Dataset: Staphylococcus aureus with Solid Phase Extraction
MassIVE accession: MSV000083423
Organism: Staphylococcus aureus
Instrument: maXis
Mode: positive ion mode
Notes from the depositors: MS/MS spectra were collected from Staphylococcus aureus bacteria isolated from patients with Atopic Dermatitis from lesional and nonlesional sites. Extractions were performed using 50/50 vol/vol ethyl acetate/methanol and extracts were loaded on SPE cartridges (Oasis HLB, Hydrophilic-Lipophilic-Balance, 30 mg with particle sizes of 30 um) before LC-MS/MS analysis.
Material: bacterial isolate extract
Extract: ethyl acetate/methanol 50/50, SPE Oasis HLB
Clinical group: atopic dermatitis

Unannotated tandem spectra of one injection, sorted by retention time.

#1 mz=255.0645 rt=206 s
"m/e","Abundance"
"152.060","889"
"171.069","1000"
"227.074","912"

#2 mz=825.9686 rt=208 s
"m/e","Abundance"
"171.073","117"
"200.139","72"
"215.143","181"
"227.920","87"
"228.913","108"
"245.889","86"
"247.877","142"
"270.870","73"
"337.912","134"
"340.898","75"
"365.212","73"
"375.911","101"
"429.891","75"
"439.942","90"
"465.267","80"
"569.155","70"
"581.918","86"
"655.936","76"
"693.932","90"
"764.832","87"
"822.020","105"
"825.969","1000"

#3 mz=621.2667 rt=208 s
"m/e","Abundance"
"168.010","314"
"207.958","310"
"228.141","333"
"245.978","247"
"267.942","678"
"269.939","337"
"281.143","318"
"285.965","322"
"289.939","1000"
"290.007","259"
"292.939","255"
"309.951","271"
"329.938","282"
"331.953","388"
"373.953","239"
"391.973","255"
"435.984","243"
"455.993","314"
"475.985","345"
"477.992","627"
"540.001","529"
"583.317","271"

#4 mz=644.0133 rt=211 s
"m/e","Abundance"
"129.088","342"
"159.089","337"
"160.095","342"
"178.138","262"
"201.122","223"
"205.097","173"
"208.074","267"
"213.127","450"
"213.997","292"
"229.158","208"
"231.169","267"
"286.169","243"
"326.098","208"
"340.169","198"
"367.286","436"
"379.190","366"
"380.185","272"
"526.271","203"
"536.305","173"
"536.817","252"
"541.312","188"
"644.007","1000"

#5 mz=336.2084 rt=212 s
"m/e","Abundance"
"86.095","305"
"98.059","79"
"120.080","1000"
"121.085","86"
"132.102","648"
"167.115","253"
"171.150","612"
"172.152","52"
"174.135","56"
"195.116","128"
"199.035","71"
"199.142","221"
"200.146","78"
"217.134","168"
"217.172","53"
"218.140","129"
"245.129","188"
"279.166","103"
"281.180","50"
"295.182","55"
"296.194","61"
"314.182","192"

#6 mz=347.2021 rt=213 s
"m/e","Abundance"
"94.060","103"
"111.037","78"
"132.100","61"
"167.122","103"
"171.124","61"
"171.150","1000"
"172.159","84"
"188.064","74"
"195.116","88"
"199.142","958"
"200.150","109"
"201.151","67"
"216.123","52"
"217.140","53"
"235.103","144"
"238.125","106"
"245.126","141"
"279.171","52"
"313.117","81"
"314.138","67"
"336.110","79"
"345.179","70"

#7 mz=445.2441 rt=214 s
"m/e","Abundance"
"115.085","120"
"136.072","267"
"155.078","135"
"197.080","115"
"217.138","272"
"229.148","374"
"230.165","120"
"235.144","1000"
"236.153","265"
"245.126","445"
"246.122","173"
"263.144","506"
"268.174","122"
"271.185","140"
"286.176","196"
"345.253","127"
"357.218","125"
"365.179","137"
"383.209","198"
"383.232","318"
"400.231","115"
"443.204","135"

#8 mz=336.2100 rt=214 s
"m/e","Abundance"
"86.099","269"
"87.872","81"
"98.058","233"
"120.080","415"
"132.101","1000"
"133.107","78"
"150.091","83"
"167.114","188"
"171.146","361"
"195.101","113"
"195.115","149"
"197.131","149"
"199.145","295"
"200.149","111"
"213.145","83"
"245.128","98"
"266.188","78"
"277.152","84"
"279.165","123"
"294.183","263"
"296.198","239"
"314.182","245"

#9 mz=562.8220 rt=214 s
"m/e","Abundance"
"118.086","255"
"171.150","208"
"181.094","73"
"199.109","219"
"199.144","369"
"200.144","87"
"217.133","327"
"227.104","231"
"229.119","105"
"234.159","75"
"245.125","184"
"342.182","224"
"343.191","128"
"344.180","1000"
"345.186","128"
"358.212","102"
"375.256","88"
"427.266","99"
"455.261","178"
"463.759","114"
"472.227","80"
"472.296","93"

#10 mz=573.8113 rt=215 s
"m/e","Abundance"
"118.084","356"
"119.094","205"
"171.113","245"
"171.155","634"
"173.154","168"
"177.075","218"
"195.115","174"
"199.144","1000"
"211.102","185"
"245.121","178"
"343.199","164"
"344.176","436"
"371.015","181"
"377.228","242"
"379.203","232"
"400.951","181"
"405.709","181"
"475.752","181"
"490.151","171"
"562.283","168"
"571.312","171"
"573.817","255"

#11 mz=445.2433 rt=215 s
"m/e","Abundance"
"136.075","236"
"159.023","240"
"168.106","308"
"173.128","414"
"202.133","245"
"217.135","447"
"227.087","216"
"229.086","236"
"229.137","197"
"229.159","394"
"233.129","192"
"235.148","1000"
"245.096","226"
"245.129","481"
"254.154","236"
"257.127","322"
"263.147","702"
"286.165","380"
"344.161","197"
"383.232","562"
"384.248","245"
"385.195","284"

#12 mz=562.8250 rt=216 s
"m/e","Abundance"
"171.148","114"
"181.062","121"
"183.145","143"
"199.094","193"
"199.118","165"
"199.141","420"
"200.106","220"
"217.131","174"
"219.141","130"
"227.109","336"
"230.113","352"
"245.134","257"
"246.129","110"
"261.153","143"
"341.201","138"
"342.180","114"
"344.184","1000"
"345.182","123"
"446.218","152"
"454.230","112"
"456.240","110"
"498.722","125"

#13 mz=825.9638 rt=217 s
"m/e","Abundance"
"175.003","89"
"228.097","102"
"230.111","87"
"245.885","125"
"266.890","145"
"299.924","81"
"335.905","83"
"337.895","109"
"340.889","81"
"359.896","94"
"360.205","100"
"389.892","83"
"414.921","94"
"469.926","111"
"494.927","83"
"581.931","153"
"638.374","86"
"693.948","240"
"695.957","155"
"701.387","89"
"782.246","99"
"825.963","1000"

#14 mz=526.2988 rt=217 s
"m/e","Abundance"
"130.062","344"
"144.077","344"
"196.134","427"
"199.090","357"
"215.108","331"
"215.136","796"
"227.147","490"
"229.156","274"
"235.106","338"
"242.190","331"
"249.109","267"
"255.039","255"
"256.181","312"
"268.133","267"
"284.185","280"
"285.193","287"
"314.172","376"
"339.215","267"
"395.225","1000"
"413.220","758"
"437.116","376"
"508.288","331"

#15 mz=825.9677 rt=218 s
"m/e","Abundance"
"172.109","63"
"229.915","63"
"232.928","89"
"245.895","75"
"247.871","73"
"248.886","79"
"254.949","82"
"256.964","74"
"263.900","78"
"265.901","85"
"277.135","73"
"299.933","65"
"347.966","77"
"359.901","67"
"453.946","68"
"469.920","127"
"474.280","63"
"487.902","70"
"546.962","73"
"599.320","69"
"693.948","72"
"825.964","1000"

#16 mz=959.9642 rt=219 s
"m/e","Abundance"
"120.989","293"
"270.180","229"
"329.173","239"
"399.092","183"
"411.185","211"
"495.945","216"
"502.082","193"
"565.958","280"
"589.352","243"
"677.957","179"
"713.951","284"
"718.449","193"
"805.957","243"
"808.527","193"
"823.045","252"
"825.972","197"
"827.093","220"
"901.965","220"
"902.005","312"
"957.960","472"
"958.083","239"
"959.975","1000"

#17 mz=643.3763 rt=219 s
"m/e","Abundance"
"116.068","236"
"182.081","427"
"183.148","459"
"200.141","163"
"205.093","207"
"211.144","163"
"217.134","260"
"245.150","199"
"252.105","175"
"274.145","199"
"302.146","354"
"330.213","219"
"339.214","244"
"342.216","179"
"343.233","154"
"410.215","195"
"433.150","163"
"446.201","187"
"489.242","154"
"497.140","150"
"600.964","199"
"643.370","1000"

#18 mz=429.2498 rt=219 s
"m/e","Abundance"
"156.064","281"
"172.950","250"
"198.126","241"
"205.105","127"
"227.146","158"
"229.146","175"
"245.105","110"
"261.088","149"
"284.330","193"
"298.172","351"
"299.106","101"
"299.177","149"
"304.150","232"
"312.201","167"
"316.168","364"
"317.156","281"
"318.993","136"
"369.242","193"
"390.035","298"
"407.270","346"
"410.026","154"
"429.247","1000"

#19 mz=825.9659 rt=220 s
"m/e","Abundance"
"229.925","64"
"241.140","61"
"244.126","52"
"245.884","68"
"269.146","53"
"289.006","50"
"299.943","51"
"319.938","48"
"321.934","54"
"337.897","59"
"339.901","47"
"340.171","64"
"469.888","64"
"473.268","56"
"491.128","47"
"578.220","53"
"581.877","47"
"581.918","126"
"582.230","49"
"695.957","94"
"807.333","60"
"825.973","1000"

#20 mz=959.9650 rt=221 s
"m/e","Abundance"
"120.078","217"
"304.154","304"
"365.223","222"
"424.468","244"
"443.216","352"
"468.220","178"
"474.159","217"
"484.080","239"
"484.899","239"
"507.920","191"
"603.833","230"
"644.019","170"
"651.276","170"
"783.440","200"
"789.966","178"
"789.995","191"
"839.172","165"
"843.322","174"
"940.987","187"
"949.996","183"
"957.991","1000"
"959.965","583"

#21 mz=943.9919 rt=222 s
"m/e","Abundance"
"230.110","121"
"230.158","105"
"267.132","93"
"335.161","78"
"344.178","71"
"349.163","119"
"360.185","73"
"434.943","66"
"443.957","80"
"473.283","55"
"512.070","55"
"565.300","70"
"589.935","78"
"721.482","50"
"773.360","55"
"789.995","121"
"791.333","52"
"793.246","57"
"801.078","52"
"843.500","71"
"877.934","94"
"943.989","1000"

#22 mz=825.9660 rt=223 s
"m/e","Abundance"
"211.978","59"
"243.911","90"
"244.878","59"
"247.883","71"
"253.168","60"
"263.910","87"
"292.093","82"
"307.902","67"
"329.889","78"
"337.903","66"
"339.900","70"
"354.943","72"
"356.184","79"
"358.901","67"
"395.202","66"
"469.937","67"
"581.947","78"
"585.306","64"
"693.954","64"
"791.335","79"
"822.021","62"
"825.964","1000"

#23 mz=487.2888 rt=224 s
"m/e","Abundance"
"132.081","133"
"169.129","128"
"182.020","117"
"183.133","122"
"188.144","441"
"189.108","128"
"189.149","112"
"213.125","140"
"215.116","235"
"215.133","171"
"216.127","153"
"219.134","156"
"229.133","344"
"230.133","128"
"245.165","464"
"257.134","130"
"273.161","209"
"274.164","130"
"374.209","214"
"396.259","120"
"435.227","173"
"487.296","1000"

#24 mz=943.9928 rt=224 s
"m/e","Abundance"
"214.982","84"
"232.061","109"
"270.176","86"
"288.867","60"
"308.123","94"
"316.180","88"
"327.194","99"
"336.987","97"
"343.200","69"
"356.182","103"
"358.068","99"
"381.133","62"
"393.262","73"
"490.234","69"
"490.872","67"
"527.197","84"
"604.054","84"
"718.342","92"
"785.310","71"
"807.260","92"
"942.423","56"
"943.989","1000"

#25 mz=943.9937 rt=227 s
"m/e","Abundance"
"211.137","118"
"226.111","95"
"241.132","76"
"244.142","91"
"269.040","74"
"292.219","68"
"304.934","99"
"334.173","120"
"348.057","84"
"351.196","93"
"409.243","68"
"442.170","112"
"474.024","93"
"496.162","87"
"541.281","89"
"597.281","87"
"653.289","76"
"710.180","87"
"790.008","95"
"839.474","80"
"909.456","67"
"943.988","1000"

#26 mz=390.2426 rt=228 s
"m/e","Abundance"
"116.070","309"
"149.006","204"
"188.144","230"
"197.004","296"
"231.152","183"
"245.171","257"
"273.141","235"
"273.162","161"
"274.150","48"
"277.056","187"
"277.145","270"
"279.211","70"
"308.199","87"
"348.979","178"
"351.016","52"
"371.210","196"
"388.232","191"
"390.237","1000"

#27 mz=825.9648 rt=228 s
"m/e","Abundance"
"200.139","88"
"242.166","65"
"295.898","86"
"296.206","159"
"321.922","69"
"344.187","94"
"344.202","103"
"345.143","72"
"357.906","152"
"425.886","72"
"449.014","66"
"481.254","62"
"581.941","157"
"584.310","66"
"585.355","62"
"589.079","64"
"693.933","94"
"707.364","66"
"725.435","209"
"726.428","148"
"727.432","67"
"825.966","1000"

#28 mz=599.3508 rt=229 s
"m/e","Abundance"
"195.116","84"
"197.133","135"
"217.130","92"
"229.158","95"
"230.113","102"
"279.174","77"
"280.102","57"
"296.199","60"
"298.185","76"
"342.178","56"
"376.217","136"
"377.230","95"
"413.261","91"
"473.277","1000"
"474.236","110"
"474.282","178"
"474.314","84"
"526.311","68"
"527.282","119"
"544.775","64"
"572.347","177"
"573.338","62"

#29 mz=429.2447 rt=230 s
"m/e","Abundance"
"118.080","259"
"227.153","355"
"236.044","193"
"281.087","184"
"298.170","548"
"312.156","167"
"316.162","338"
"337.198","211"
"340.208","197"
"429.246","1000"

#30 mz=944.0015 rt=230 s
"m/e","Abundance"
"155.071","713"
"245.112","795"
"292.111","617"
"344.172","877"
"345.083","754"
"425.143","726"
"505.111","534"
"512.284","466"
"528.127","1000"
"538.232","466"
"546.308","507"
"572.267","507"
"585.239","452"
"588.700","740"
"654.733","562"
"665.362","452"
"739.870","534"
"778.412","466"
"833.429","562"
"836.477","534"
"856.794","562"
"887.515","534"

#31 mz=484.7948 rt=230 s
"m/e","Abundance"
"86.097","358"
"120.082","147"
"132.101","1000"
"133.099","129"
"169.130","236"
"171.113","167"
"195.107","132"
"197.132","320"
"199.106","186"
"199.145","130"
"279.170","297"
"280.169","311"
"298.176","576"
"299.167","142"
"314.192","150"
"342.180","198"
"345.708","311"
"369.248","135"
"397.244","635"
"398.241","308"
"468.318","189"
"473.278","996"

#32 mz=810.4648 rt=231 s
"m/e","Abundance"
"197.124","31"
"230.112","28"
"263.137","315"
"264.139","38"
"296.195","27"
"308.201","47"
"312.187","45"
"360.191","1000"
"361.196","267"
"362.186","53"
"409.255","108"
"459.258","90"
"537.298","44"
"594.322","42"
"594.362","38"
"602.019","47"
"632.414","31"
"636.370","29"
"638.351","37"
"639.354","49"
"655.299","32"
"786.401","28"

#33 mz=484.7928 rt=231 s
"m/e","Abundance"
"86.097","255"
"132.103","1000"
"169.134","262"
"171.116","154"
"197.130","329"
"199.106","385"
"245.128","102"
"279.171","452"
"280.168","157"
"296.192","238"
"297.184","133"
"297.690","108"
"298.177","220"
"342.192","97"
"346.211","187"
"369.245","118"
"395.226","94"
"397.236","243"
"398.250","195"
"468.311","229"
"473.277","498"
"474.272","106"

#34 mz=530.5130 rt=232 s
"m/e","Abundance"
"227.109","500"
"228.128","302"
"229.158","594"
"243.171","337"
"252.134","193"
"255.085","104"
"255.114","1000"
"282.759","173"
"282.993","223"
"283.115","713"
"326.994","163"
"374.020","134"
"380.161","990"
"381.171","490"
"383.990","262"
"398.172","243"
"414.269","218"
"454.928","168"
"511.089","228"
"511.250","183"
"511.913","114"
"512.269","337"

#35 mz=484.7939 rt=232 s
"m/e","Abundance"
"86.097","258"
"132.101","1000"
"133.103","300"
"164.080","130"
"167.113","180"
"169.129","247"
"171.110","141"
"197.131","297"
"280.168","130"
"293.037","154"
"297.183","206"
"315.190","154"
"324.230","130"
"325.220","172"
"342.187","253"
"345.693","128"
"379.254","185"
"395.266","141"
"397.206","154"
"397.250","221"
"398.233","198"
"473.271","172"

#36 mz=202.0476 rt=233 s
"m/e","Abundance"
"177.984","1000"

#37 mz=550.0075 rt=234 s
"m/e","Abundance"
"115.960","350"
"166.933","496"
"199.115","444"
"201.136","556"
"237.963","487"
"246.921","316"
"279.095","539"
"305.089","402"
"314.183","359"
"321.923","496"
"339.070","316"
"341.118","376"
"342.918","564"
"354.257","342"
"413.943","385"
"420.149","1000"
"433.970","521"
"470.946","393"
"472.994","470"
"486.982","350"
"487.271","333"
"507.297","342"

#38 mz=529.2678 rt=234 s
"m/e","Abundance"
"196.123","254"
"209.105","141"
"217.131","125"
"227.110","586"
"229.126","141"
"229.151","168"
"255.002","105"
"255.110","1000"
"256.114","105"
"257.015","152"
"283.109","648"
"342.183","152"
"380.173","148"
"433.165","137"
"436.866","113"
"436.962","188"
"443.023","234"
"489.029","94"
"489.140","137"
"495.238","156"
"511.245","125"
"526.276","203"

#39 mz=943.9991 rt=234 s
"m/e","Abundance"
"200.134","102"
"251.097","93"
"294.129","91"
"297.121","93"
"392.206","114"
"406.129","118"
"423.252","75"
"460.174","125"
"498.241","114"
"536.162","70"
"539.263","64"
"552.698","105"
"555.319","84"
"584.325","93"
"603.268","107"
"603.317","70"
"647.797","64"
"661.787","84"
"677.976","111"
"822.770","70"
"829.593","105"
"943.995","1000"

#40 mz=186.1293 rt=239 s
"m/e","Abundance"
"93.038","228"
"127.094","326"
"163.113","1000"
"186.131","365"

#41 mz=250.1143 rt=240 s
"m/e","Abundance"
"161.968","1000"
"182.049","673"
"228.997","500"

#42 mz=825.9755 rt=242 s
"m/e","Abundance"
"169.138","54"
"236.955","63"
"263.154","57"
"284.894","90"
"299.915","54"
"357.897","55"
"361.187","55"
"397.240","55"
"449.916","57"
"455.272","55"
"467.923","55"
"469.874","60"
"469.920","66"
"482.986","55"
"561.945","74"
"581.952","138"
"610.353","62"
"687.277","60"
"693.959","103"
"806.471","58"
"822.032","60"
"825.964","1000"

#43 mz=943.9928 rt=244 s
"m/e","Abundance"
"173.130","67"
"175.988","49"
"231.073","45"
"362.102","60"
"380.179","75"
"380.220","47"
"391.230","55"
"395.483","88"
"429.231","51"
"438.165","58"
"473.237","97"
"557.314","49"
"560.707","79"
"597.233","55"
"661.194","52"
"717.129","77"
"740.066","66"
"850.405","49"
"915.510","52"
"920.986","67"
"942.460","47"
"943.999","1000"

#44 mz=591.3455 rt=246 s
"m/e","Abundance"
"88.037","51"
"101.060","40"
"141.100","44"
"184.119","39"
"191.087","53"
"200.141","538"
"201.121","56"
"222.116","44"
"228.136","106"
"233.132","154"
"277.096","40"
"278.142","40"
"278.191","1000"
"292.133","40"
"349.167","54"
"353.067","40"
"365.681","62"
"412.223","47"
"419.096","43"
"461.174","57"
"539.304","47"
"581.544","54"

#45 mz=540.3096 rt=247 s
"m/e","Abundance"
"120.068","233"
"121.085","236"
"132.099","552"
"169.132","615"
"279.158","188"
"279.183","271"
"296.192","278"
"308.047","188"
"314.193","208"
"329.220","194"
"330.976","292"
"342.185","309"
"343.177","205"
"376.220","281"
"392.284","205"
"403.014","198"
"442.491","194"
"451.312","226"
"473.274","1000"
"480.281","278"
"508.277","378"
"510.495","198"

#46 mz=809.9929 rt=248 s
"m/e","Abundance"
"183.151","40"
"211.147","44"
"217.137","41"
"245.136","55"
"279.170","51"
"342.178","79"
"353.181","41"
"360.192","43"
"361.202","39"
"376.175","38"
"391.231","39"
"409.244","57"
"409.268","39"
"455.262","41"
"473.211","47"
"473.275","1000"
"474.277","215"
"475.277","53"
"520.286","42"
"537.292","40"
"572.351","93"
"639.341","49"

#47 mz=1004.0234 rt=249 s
"m/e","Abundance"
"249.140","83"
"314.193","92"
"322.078","74"
"322.957","94"
"323.167","87"
"348.207","70"
"431.683","116"
"440.251","83"
"496.691","116"
"556.287","72"
"557.313","118"
"607.116","87"
"615.088","85"
"650.213","74"
"689.832","74"
"753.078","70"
"793.447","114"
"874.449","81"
"923.012","120"
"943.875","94"
"943.998","1000"
"945.017","166"

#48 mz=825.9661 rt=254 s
"m/e","Abundance"
"205.104","46"
"227.915","56"
"247.872","45"
"248.899","53"
"265.864","40"
"271.114","48"
"279.119","51"
"292.817","40"
"337.897","94"
"357.899","87"
"359.896","39"
"449.908","93"
"566.942","40"
"581.932","91"
"582.928","47"
"612.340","37"
"644.722","41"
"693.940","165"
"694.937","38"
"707.688","45"
"823.031","52"
"825.964","1000"

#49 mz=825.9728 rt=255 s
"m/e","Abundance"
"221.081","49"
"226.931","55"
"245.887","83"
"254.933","62"
"319.937","81"
"320.917","59"
"321.926","71"
"329.985","71"
"337.896","96"
"339.884","62"
"340.923","53"
"353.239","69"
"441.992","62"
"453.885","69"
"540.212","51"
"559.926","63"
"560.066","62"
"579.057","58"
"583.926","76"
"693.945","158"
"695.969","68"
"825.972","1000"

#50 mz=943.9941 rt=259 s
"m/e","Abundance"
"141.056","122"
"245.113","104"
"257.139","93"
"265.126","70"
"397.230","77"
"428.863","37"
"489.872","83"
"491.275","85"
"535.245","75"
"544.259","70"
"567.010","62"
"599.987","37"
"604.145","25"
"688.803","48"
"704.421","99"
"860.505","77"
"865.399","68"
"940.363","54"
"943.988","1000"

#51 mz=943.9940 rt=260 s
"m/e","Abundance"
"99.045","64"
"167.160","91"
"233.102","67"
"348.789","72"
"360.184","40"
"369.088","99"
"401.920","108"
"433.914","105"
"486.269","46"
"498.316","54"
"582.335","60"
"604.910","65"
"644.007","57"
"651.188","54"
"659.236","86"
"680.364","95"
"686.187","48"
"695.332","33"
"818.845","45"
"825.359","78"
"941.336","45"
"943.996","1000"

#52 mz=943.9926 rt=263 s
"m/e","Abundance"
"155.077","95"
"345.179","93"
"377.880","112"
"465.822","41"
"488.300","61"
"503.885","62"
"644.013","59"
"651.002","121"
"657.050","32"
"667.273","57"
"763.339","68"
"790.031","61"
"827.134","48"
"900.901","54"
"901.752","57"
"913.746","82"
"922.009","175"
"928.257","23"
"943.998","1000"

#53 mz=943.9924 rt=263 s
"m/e","Abundance"
"239.993","95"
"245.140","71"
"275.042","70"
"296.079","47"
"325.219","76"
"344.751","58"
"571.158","55"
"613.314","62"
"689.031","58"
"698.371","74"
"750.960","21"
"775.426","17"
"790.028","71"
"901.999","63"
"905.312","32"
"931.558","126"
"943.987","1000"

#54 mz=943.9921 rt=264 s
"m/e","Abundance"
"223.100","119"
"282.836","119"
"417.163","81"
"453.949","81"
"454.976","116"
"473.260","102"
"485.916","35"
"487.917","51"
"522.749","47"
"683.295","77"
"794.998","28"
"861.980","47"
"885.409","35"
"886.787","135"
"921.361","112"
"941.425","72"
"944.005","1000"

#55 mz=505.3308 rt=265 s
"m/e","Abundance"
"95.012","103"
"164.933","99"
"216.054","99"
"245.039","91"
"258.956","87"
"276.851","46"
"315.109","97"
"319.189","63"
"339.219","51"
"372.227","93"
"382.173","73"
"487.918","61"
"502.288","77"
"505.333","1000"

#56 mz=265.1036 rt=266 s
"m/e","Abundance"
"105.071","131"
"197.044","92"
"207.139","118"
"237.102","149"
"265.106","1000"

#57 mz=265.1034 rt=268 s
"m/e","Abundance"
"141.045","94"
"188.149","110"
"249.204","77"
"265.102","1000"

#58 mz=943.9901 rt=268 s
"m/e","Abundance"
"197.048","116"
"199.093","72"
"238.950","85"
"289.021","77"
"289.171","57"
"292.828","79"
"325.098","109"
"359.958","88"
"439.295","53"
"491.956","118"
"545.933","72"
"591.831","79"
"665.303","116"
"697.364","59"
"737.689","74"
"789.976","85"
"807.343","90"
"824.075","92"
"890.614","85"
"921.971","109"
"942.458","184"
"943.991","1000"

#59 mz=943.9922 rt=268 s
"m/e","Abundance"
"190.851","79"
"213.106","75"
"282.946","107"
"333.000","67"
"392.728","56"
"409.963","89"
"460.184","99"
"464.915","48"
"488.292","63"
"587.109","93"
"643.997","54"
"657.322","63"
"680.889","71"
"688.669","65"
"785.361","89"
"830.045","93"
"835.316","65"
"852.698","60"
"893.852","69"
"906.887","123"
"941.475","113"
"943.992","1000"

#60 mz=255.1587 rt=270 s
"m/e","Abundance"
"99.077","439"
"137.007","296"
"195.139","816"
"196.140","1000"
"213.114","551"
"231.990","418"
"236.237","541"
"240.954","439"

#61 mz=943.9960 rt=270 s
"m/e","Abundance"
"81.031","27"
"233.108","69"
"363.136","96"
"461.740","62"
"501.671","91"
"557.656","132"
"574.744","60"
"613.130","47"
"657.257","45"
"707.014","71"
"774.009","62"
"814.079","58"
"858.449","60"
"906.210","62"
"942.409","85"
"942.457","45"
"943.991","1000"

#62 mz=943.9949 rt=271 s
"m/e","Abundance"
"155.075","122"
"184.982","172"
"257.861","135"
"293.157","127"
"299.127","79"
"317.136","114"
"319.125","100"
"503.423","41"
"512.055","83"
"626.435","33"
"677.980","135"
"706.645","39"
"787.890","52"
"862.779","118"
"866.799","94"
"906.397","153"
"922.014","48"
"934.283","52"
"940.970","33"
"944.000","1000"

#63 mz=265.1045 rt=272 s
"m/e","Abundance"
"109.103","123"
"135.046","116"
"265.103","1000"
